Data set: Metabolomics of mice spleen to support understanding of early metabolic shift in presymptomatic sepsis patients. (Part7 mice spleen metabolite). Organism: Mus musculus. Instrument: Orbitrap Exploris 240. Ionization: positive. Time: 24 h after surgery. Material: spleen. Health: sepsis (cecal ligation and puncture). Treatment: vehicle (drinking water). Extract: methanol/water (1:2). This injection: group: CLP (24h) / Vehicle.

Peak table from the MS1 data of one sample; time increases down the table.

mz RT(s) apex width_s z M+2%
529.921 418 9.6e5 3 3 -
478.266 418 6.3e5 3 2 -
330.239 418 4.7e5 5 - -
933.230 418 4.5e5 4 - -
115.075 418 3.6e5 3 - -
571.104 418 3.5e5 3 - -
247.111 419 3.2e6 3 - -
713.127 419 2.8e6 3 - -
301.152 419 2.4e6 3 1 -
437.273 419 1.9e6 3 - -
712.876 419 1.8e6 3 2 -
713.628 419 1.1e6 3 - -
180.102 419 1.0e6 3 - -
570.703 419 6.9e5 3 - -
570.903 419 6.9e5 3 - -
570.503 419 5.2e5 3 - -
536.338 419 4.9e5 3 - -
950.166 419 4.3e5 3 3 -
933.345 419 3.8e5 3 - -
763.421 419 1.5e6 3 2 -
611.139 419 1.0e6 3 - -
622.130 419 1.0e6 3 - -
401.262 419 8.6e5 3 - -
311.142 419 8.4e5 3 - -
622.331 419 7.4e5 3 - -
274.176 419 6.7e5 3 - -
933.464 419 5.6e5 3 - -
231.170 419 5.6e5 3 - -
296.158 419 5.4e5 3 - -
219.063 419 5.2e5 3 - -
933.405 419 5.1e5 3 - -
611.339 419 5.0e5 3 - -
621.930 419 4.6e5 3 - -
682.336 419 4.3e5 3 2 -
933.285 419 3.2e5 4 - -
436.209 419 3.0e5 5 - -
777.411 420 2.5e6 3 2 -
802.664 420 2.0e6 3 2 -
777.160 420 1.5e6 3 2 -
610.938 420 1.3e6 3 - -
